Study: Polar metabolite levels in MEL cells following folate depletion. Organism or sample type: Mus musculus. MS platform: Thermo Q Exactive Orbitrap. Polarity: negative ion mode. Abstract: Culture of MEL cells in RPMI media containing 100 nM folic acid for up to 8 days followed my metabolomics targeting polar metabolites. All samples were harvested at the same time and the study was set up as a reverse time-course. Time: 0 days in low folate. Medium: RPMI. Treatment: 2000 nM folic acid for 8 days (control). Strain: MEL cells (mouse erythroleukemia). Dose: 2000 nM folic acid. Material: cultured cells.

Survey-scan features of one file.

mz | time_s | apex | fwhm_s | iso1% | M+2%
137.987 | 452 | 5.4e4 | 14 | - | -
191.108 | 452 | 5.3e4 | 37 | - | -
228.051 | 452 | 4.7e4 | 16 | - | -
138.988 | 452 | 4.5e4 | 25 | - | -
340.204 | 452 | 4.4e4 | 11 | - | -
226.182 | 452 | 4.2e4 | 32 | - | -
250.987 | 452 | 3.8e4 | 11 | - | -
144.067 | 452 | 3.7e4 | 18 | - | -
209.990 | 452 | 3.0e4 | 9 | - | -
219.015 | 452 | 2.8e4 | 16 | - | -
232.925 | 455 | 1.3e5 | 9 | - | -
156.944 | 455 | 1.3e5 | 9 | - | -
191.011 | 455 | 9.5e4 | 9 | - | -
244.047 | 455 | 5.9e4 | 14 | - | -
185.119 | 455 | 2.7e4 | 9 | - | -
160.950 | 457 | 1.1e5 | 78 | - | -
132.031 | 457 | 5.1e4 | 18 | - | -
152.036 | 457 | 4.7e4 | 32 | - | -
146.025 | 457 | 2.9e4 | 16 | - | -
135.945 | 459 | 4.4e5 | 76 | - | -
202.049 | 459 | 3.9e5 | 16 | 12 | -
186.087 | 459 | 2.6e5 | 16 | - | -
120.067 | 459 | 9.8e4 | 16 | - | -
349.032 | 459 | 5.0e4 | 16 | - | -
376.067 | 459 | 4.5e4 | 9 | - | -
187.062 | 459 | 4.4e4 | 16 | - | -
140.072 | 459 | 4.3e4 | 30 | - | -
303.037 | 459 | 3.6e4 | 21 | - | -
102.028 | 459 | 3.6e4 | 9 | - | -
293.035 | 459 | 3.2e4 | 16 | - | -
95.012 | 459 | 2.9e4 | 23 | - | -
171.030 | 459 | 2.9e4 | 14 | - | -
212.076 | 461 | 3.3e5 | 28 | - | -
72.993 | 461 | 2.6e5 | 41 | - | -
189.091 | 461 | 2.4e5 | 16 | - | -
261.062 | 461 | 2.2e5 | 23 | - | -
137.941 | 461 | 1.8e5 | 78 | - | -
125.901 | 461 | 1.7e5 | 14 | - | -
129.024 | 461 | 1.1e5 | 16 | - | -
191.029 | 461 | 9.5e4 | 16 | - | -
312.173 | 461 | 7.9e4 | 83 | - | -
218.023 | 461 | 5.4e4 | 14 | - | -
179.036 | 461 | 5.0e4 | 16 | - | -
389.054 | 461 | 3.8e4 | 25 | - | -
118.999 | 461 | 3.6e4 | 11 | - | -
213.187 | 461 | 3.5e4 | 9 | - | -
239.203 | 461 | 3.0e4 | 11 | - | -
325.043 | 461 | 2.8e4 | 14 | - | -
420.146 | 464 | 4.3e5 | 30 | 17 | -
204.088 | 464 | 3.9e5 | 21 | - | -
336.328 | 464 | 1.3e5 | 71 | - | -
151.002 | 464 | 6.3e4 | 74 | - | -
192.052 | 464 | 5.9e4 | 16 | - | -
284.268 | 464 | 5.3e4 | 69 | - | -
174.041 | 464 | 3.9e4 | 11 | - | -
325.167 | 464 | 3.8e4 | 14 | - | -
112.004 | 464 | 3.7e4 | 14 | - | -
184.062 | 464 | 3.2e4 | 18 | - | -
279.234 | 464 | 2.9e4 | 9 | - | -
123.057 | 464 | 2.9e4 | 11 | - | -
429.153 | 464 | 2.8e4 | 21 | - | -
95.980 | 466 | 4.8e5 | 50 | - | -
384.052 | 466 | 4.1e5 | 80 | - | -
297.048 | 466 | 1.2e5 | 16 | - | -
212.018 | 466 | 1.0e5 | 78 | - | -
390.983 | 466 | 9.4e4 | 76 | - | -
154.948 | 466 | 7.2e4 | 74 | - | -
235.171 | 466 | 5.2e4 | 37 | - | -
142.015 | 466 | 4.7e4 | 44 | - | -
127.015 | 466 | 3.6e4 | 9 | - | -
228.206 | 466 | 3.6e4 | 58 | - | -
820.576 | 466 | 3.5e4 | 16 | - | -
188.094 | 466 | 3.3e4 | 9 | - | -
298.157 | 466 | 2.8e4 | 9 | - | -
312.009 | 466 | 2.8e4 | 9 | - | -
134.047 | 468 | 6.5e4 | 16 | - | -
166.023 | 468 | 6.4e4 | 62 | - | -
362.104 | 468 | 6.4e4 | 9 | - | -
94.978 | 468 | 5.4e4 | 7 | - | -
185.083 | 468 | 5.3e4 | 35 | - | -
127.077 | 468 | 5.1e4 | 30 | - | -
227.093 | 468 | 4.0e4 | 28 | - | -
236.106 | 468 | 3.7e4 | 23 | - | -
206.047 | 468 | 3.5e4 | 25 | - | -
293.014 | 468 | 3.4e4 | 12 | - | -
297.244 | 468 | 2.6e4 | 21 | - | -
76.970 | 471 | 4.2e5 | 85 | - | -
105.936 | 471 | 1.5e5 | 69 | - | -
125.901 | 471 | 1.4e5 | 12 | - | -
94.993 | 471 | 1.2e5 | 78 | - | -
120.973 | 471 | 4.8e4 | 67 | - | -
257.968 | 471 | 4.7e4 | 23 | - | -
126.020 | 471 | 4.2e4 | 39 | - | -
189.078 | 471 | 3.7e4 | 9 | - | -
196.867 | 471 | 2.9e4 | 9 | - | -
182.932 | 471 | 2.8e4 | 12 | - | -
222.045 | 473 | 9.6e4 | 18 | - | -
129.024 | 473 | 9.2e4 | 23 | - | -
172.971 | 473 | 8.2e4 | 78 | - | -
131.035 | 473 | 6.0e4 | 60 | - | -
134.047 | 473 | 5.5e4 | 9 | - | -
259.131 | 473 | 5.4e4 | 25 | - | -
305.033 | 473 | 5.3e4 | 16 | - | -
168.051 | 473 | 5.1e4 | 48 | - | -
242.043 | 473 | 4.7e4 | 23 | - | -
433.196 | 473 | 4.7e4 | 25 | - | -
163.113 | 473 | 4.5e4 | 25 | - | -
216.016 | 473 | 4.4e4 | 9 | - | -
194.906 | 473 | 3.2e4 | 9 | - | -
93.035 | 473 | 3.1e4 | 28 | - | -
363.022 | 473 | 3.0e4 | 14 | - | -
140.036 | 473 | 2.8e4 | 18 | - | -
191.092 | 473 | 2.5e4 | 9 | - | -
156.944 | 475 | 1.6e5 | 18 | - | -
188.940 | 475 | 6.5e4 | 67 | - | -
166.958 | 475 | 5.6e4 | 69 | - | -
145.051 | 475 | 5.3e4 | 74 | - | -
94.977 | 475 | 5.1e4 | 9 | - | -
118.023 | 475 | 4.8e4 | 58 | - | -
80.012 | 475 | 4.2e4 | 51 | - | -
322.051 | 475 | 3.8e4 | 48 | - | -
221.082 | 475 | 3.4e4 | 32 | - | -
300.041 | 475 | 3.0e4 | 12 | - | -
89.793 | 475 | 2.4e4 | 14 | - | -
344.037 | 478 | 1.5e5 | 16 | - | -
170.997 | 478 | 1.0e5 | 67 | - | -
191.011 | 478 | 7.5e4 | 9 | - | -
129.015 | 478 | 6.6e4 | 12 | - | -
152.535 | 478 | 6.2e4 | 37 | - | -
245.044 | 478 | 5.6e4 | 16 | - | -
830.105 | 478 | 5.2e4 | 9 | - | -
246.978 | 478 | 5.0e4 | 44 | - | -
235.122 | 478 | 4.2e4 | 30 | - | -
277.182 | 478 | 4.1e4 | 9 | - | -
231.013 | 478 | 3.5e4 | 14 | - | -
192.040 | 478 | 3.2e4 | 9 | - | -
211.035 | 478 | 2.4e4 | 9 | - | -
99.045 | 478 | 2.4e4 | 12 | - | -
255.033 | 480 | 3.4e5 | 18 | 38 | -
248.701 | 480 | 1.5e5 | 18 | - | -
381.544 | 480 | 1.2e5 | 16 | - | -
144.007 | 480 | 1.0e5 | 58 | - | -
425.059 | 480 | 9.7e4 | 18 | - | -
259.005 | 480 | 9.4e4 | 14 | - | -
96.985 | 480 | 8.6e4 | 60 | - | -
113.025 | 480 | 6.0e4 | 46 | - | -
100.041 | 480 | 5.7e4 | 64 | - | -
369.100 | 480 | 4.9e4 | 9 | - | -
127.040 | 480 | 4.8e4 | 18 | - | -
279.234 | 480 | 4.1e4 | 14 | - | -
282.253 | 480 | 3.2e4 | 12 | - | -
162.013 | 480 | 3.0e4 | 28 | - | -
323.063 | 480 | 2.9e4 | 9 | - | -
242.221 | 480 | 2.7e4 | 25 | - | -
321.047 | 482 | 2.9e5 | 78 | - | -
364.120 | 482 | 8.5e4 | 9 | - | -
207.035 | 482 | 7.8e4 | 58 | - | -
134.047 | 482 | 7.4e4 | 12 | - | -
140.979 | 482 | 4.4e4 | 25 | - | -
185.119 | 482 | 4.3e4 | 37 | - | -
159.067 | 482 | 3.9e4 | 46 | - | -
112.004 | 482 | 3.5e4 | 16 | - | -
123.057 | 482 | 3.2e4 | 9 | - | -
373.023 | 482 | 2.7e4 | 14 | - | -
127.015 | 482 | 2.3e4 | 12 | - | -
122.968 | 485 | 2.5e5 | 74 | - | -
125.900 | 485 | 1.4e5 | 12 | - | -
399.101 | 485 | 8.1e4 | 23 | - | -
91.022 | 485 | 7.2e4 | 64 | - | -
163.062 | 485 | 5.2e4 | 53 | - | -
121.041 | 485 | 5.1e4 | 42 | - | -
128.981 | 485 | 3.7e4 | 39 | - | -
151.997 | 485 | 3.7e4 | 25 | - | -
184.968 | 485 | 3.5e4 | 9 | - | -
112.936 | 485 | 3.1e4 | 14 | - | -
264.055 | 485 | 2.8e4 | 12 | - | -
111.020 | 487 | 1.5e5 | 12 | - | -
383.116 | 487 | 1.4e5 | 16 | - | -
149.035 | 487 | 6.5e4 | 74 | - | -
131.072 | 487 | 4.9e4 | 19 | - | -
207.013 | 487 | 4.4e4 | 51 | - | -
217.047 | 487 | 4.1e4 | 12 | - | -
226.182 | 487 | 3.9e4 | 14 | - | -
74.994 | 487 | 3.8e4 | 37 | - | -
102.028 | 487 | 3.4e4 | 21 | - | -
85.005 | 487 | 2.9e4 | 9 | - | -
503.197 | 487 | 2.9e4 | 32 | - | -
365.056 | 487 | 2.9e4 | 12 | - | -
118.958 | 487 | 2.8e4 | 9 | - | -
232.925 | 489 | 1.5e5 | 9 | - | -
191.030 | 489 | 7.4e4 | 9 | - | -
173.958 | 489 | 6.7e4 | 44 | - | -
117.056 | 489 | 5.2e4 | 42 | - | -
156.067 | 489 | 5.1e4 | 46 | - | -
233.155 | 489 | 4.5e4 | 37 | - | -
252.995 | 489 | 4.1e4 | 21 | - | -
187.062 | 489 | 3.7e4 | 25 | - | -
194.940 | 489 | 3.5e4 | 16 | - | -
155.072 | 489 | 3.5e4 | 32 | - | -
204.914 | 489 | 3.4e4 | 35 | - | -
